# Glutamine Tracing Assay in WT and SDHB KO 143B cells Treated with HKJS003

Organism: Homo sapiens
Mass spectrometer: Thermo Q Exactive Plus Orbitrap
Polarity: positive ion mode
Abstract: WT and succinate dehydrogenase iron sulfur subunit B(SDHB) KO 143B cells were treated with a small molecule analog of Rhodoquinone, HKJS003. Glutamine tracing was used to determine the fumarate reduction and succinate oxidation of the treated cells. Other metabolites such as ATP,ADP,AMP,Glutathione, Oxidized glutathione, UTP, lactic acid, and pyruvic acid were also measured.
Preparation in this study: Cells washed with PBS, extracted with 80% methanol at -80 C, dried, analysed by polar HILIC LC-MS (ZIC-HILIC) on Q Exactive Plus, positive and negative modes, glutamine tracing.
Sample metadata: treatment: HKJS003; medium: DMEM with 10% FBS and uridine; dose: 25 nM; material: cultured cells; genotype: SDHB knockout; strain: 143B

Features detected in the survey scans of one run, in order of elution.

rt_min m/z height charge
8.59 158.165 9.2e4 -
8.59 246.079 6.8e4 -
8.61 87.045 5.3e5 -
8.61 620.192 5.3e5 -
8.61 621.190 4.8e5 1
8.61 157.074 3.3e5 -
8.61 155.081 3.3e5 -
8.61 625.209 2.9e5 -
8.61 185.165 1.9e5 -
8.61 225.132 1.7e5 -
8.61 180.046 1.5e5 -
8.61 249.072 1.2e5 -
8.61 228.171 1.1e5 -
8.61 131.118 9.8e4 -
8.61 332.080 9.7e4 -
8.61 361.172 8.9e4 -
8.64 162.022 5.1e5 -
8.64 333.083 4.8e5 -
8.64 101.060 4.6e5 -
8.64 238.076 2.8e5 -
8.64 615.175 2.7e5 -
8.64 76.022 2.7e5 -
8.64 157.170 2.4e5 -
8.64 616.174 1.8e5 -
8.64 143.154 1.4e5 -
8.64 109.081 1.3e5 -
8.64 78.276 1.0e5 -
8.64 77.022 1.0e5 -
8.64 146.046 9.7e4 -
8.64 198.089 8.7e4 -
8.64 618.185 8.7e4 -
8.66 100.022 5.2e5 -
8.66 233.059 4.2e5 -
8.66 107.047 3.3e5 -
8.66 239.073 2.4e5 -
8.66 80.050 2.3e5 -
8.66 524.196 1.7e5 -
8.66 142.032 1.1e5 -
8.66 228.232 1.1e5 -
8.66 111.069 9.0e4 -
8.68 333.177 3.4e5 -
8.68 146.981 2.4e5 -
8.68 93.045 2.2e5 -
8.68 252.108 2.1e5 -
8.68 242.077 2.1e5 -
8.68 391.194 1.5e5 -
8.68 116.017 1.3e5 -
8.71 238.045 5.3e5 -
8.71 175.084 5.3e5 -
8.71 172.074 4.9e5 -
8.71 104.056 4.3e5 -
8.71 167.154 3.2e5 -
8.71 298.097 3.1e5 -
8.71 239.139 2.2e5 -
8.71 82.052 2.1e5 -
8.71 76.020 1.5e5 -
8.71 200.184 1.4e5 -
8.73 250.093 5.5e5 -
8.73 198.053 5.1e5 -
8.73 513.139 4.9e5 -
8.73 103.059 4.4e5 -
8.73 137.071 4.2e5 -
8.73 70.066 4.2e5 -
8.73 118.061 4.0e5 -
8.73 518.156 3.8e5 1
8.73 340.028 3.1e5 -
8.73 75.094 1.2e5 -
8.75 198.085 5.1e5 -
8.75 421.111 3.5e5 -
8.75 105.065 3.4e5 -
8.75 115.087 3.1e5 -
8.75 129.085 2.3e5 -
8.75 84.081 2.2e5 -
8.75 155.154 1.3e5 -
8.78 491.157 3.2e5 -
8.78 114.055 2.5e5 -
8.78 496.174 2.5e5 -
8.78 179.126 2.2e5 -
8.78 118.123 1.8e5 -
8.78 153.066 1.5e5 -
8.80 184.092 4.6e5 -
8.80 156.042 3.4e5 -
8.82 102.128 3.6e5 -
8.82 89.054 2.1e5 -
8.82 150.064 2.1e5 -
8.85 339.108 4.9e5 -
8.85 561.195 2.4e5 -
8.85 381.151 1.4e5 -
8.87 75.058 3.5e5 -
8.87 91.784 3.3e5 -
8.87 652.729 3.1e5 -
8.87 405.095 2.4e5 -
8.87 139.055 2.3e5 -
8.87 378.124 2.3e5 -
8.87 134.118 1.5e5 -
8.90 592.162 4.2e5 -
8.90 133.099 2.2e5 -
8.90 80.973 1.7e5 -
8.90 287.173 1.7e5 -
8.90 87.092 1.5e5 -
8.92 578.228 3.1e5 -
8.92 138.058 2.6e5 -
8.92 134.045 2.4e5 -
8.94 304.187 4.0e5 -
8.94 179.126 1.7e5 -
8.97 184.039 3.9e5 -
8.97 71.073 1.3e5 -
8.99 974.219 2.3e5 -
9.06 184.100 3.2e5 -
9.06 263.050 2.3e5 -
9.06 264.047 2.2e5 -
9.06 183.990 1.6e5 -
9.06 813.136 1.5e5 -
9.06 430.031 8.0e4 -
9.09 263.055 2.0e5 -
9.09 431.028 1.2e5 -
9.09 264.054 1.2e5 -
9.09 184.024 8.8e4 -
9.09 195.016 8.7e4 -
9.11 139.052 4.5e5 -
9.11 139.058 3.8e5 -
9.11 152.069 2.0e5 -
9.11 213.040 1.7e5 -
9.11 122.085 1.3e5 -
9.11 290.020 9.3e4 -
9.11 168.138 8.8e4 -
9.11 119.084 6.9e4 -
9.11 350.327 6.6e4 -
9.11 82.066 6.6e4 -
9.13 819.125 3.1e5 1
9.13 387.153 2.3e5 -
9.13 423.079 1.9e5 -
9.13 147.076 1.4e5 -
9.13 588.076 1.4e5 -
9.13 192.033 1.3e5 -
9.13 194.033 1.1e5 -
9.13 259.113 1.1e5 -
9.13 99.045 3.8e4 -
9.16 132.077 4.5e5 -
9.16 97.029 3.7e5 -
9.16 251.127 2.3e5 -
9.16 616.046 2.2e5 -
9.16 109.029 1.8e5 -
9.16 256.144 1.6e5 -
9.16 415.122 1.5e5 -
9.16 316.056 1.4e5 -
9.16 169.063 1.3e5 -
9.16 141.059 9.0e4 -
9.16 216.014 8.7e4 -
9.18 98.061 4.5e5 -
9.18 250.130 3.2e5 -
9.18 127.039 2.1e5 -
9.18 309.095 1.6e5 -
9.18 572.068 1.5e5 -
9.18 616.152 1.4e5 -
9.18 757.090 1.3e5 -
9.18 140.071 1.1e5 -
9.18 127.052 1.0e5 -
9.18 97.042 1.0e5 -
9.18 324.059 9.0e4 -
9.18 246.110 8.6e4 -
9.18 81.034 6.6e4 -
9.18 164.120 6.4e4 -
9.18 132.066 6.3e4 -
9.18 99.057 4.3e4 -
9.20 96.081 5.0e5 -
9.20 145.063 3.2e5 -
9.20 97.029 2.7e5 -
9.20 108.045 2.1e5 -
9.20 325.056 2.1e5 -
9.20 809.012 1.9e5 -
9.20 408.164 1.3e5 -
9.20 184.051 1.0e5 -
9.20 325.043 7.6e4 -
9.20 426.991 6.6e4 -
9.20 73.077 4.8e4 -
9.20 72.045 4.7e4 -
9.20 615.155 4.6e4 -
9.20 138.067 4.3e4 -
9.23 155.129 4.9e5 -
9.23 194.085 1.7e5 -
9.23 450.067 1.1e5 -
9.23 255.147 1.0e5 -
9.23 222.116 8.5e4 -
9.23 113.048 8.3e4 -
9.23 91.055 6.8e4 -
9.23 238.228 6.3e4 -
9.23 163.105 5.5e4 -
9.23 759.222 4.6e4 -
9.25 214.091 3.2e5 -
9.25 260.053 2.4e5 -
9.25 91.030 9.0e4 -
9.25 414.038 7.1e4 -
9.25 119.086 6.4e4 -
9.25 153.071 6.3e4 -
9.25 158.986 5.2e4 -
9.25 172.097 4.8e4 -
9.25 213.094 4.6e4 -
9.25 274.092 4.5e4 -
9.25 76.040 3.6e4 -
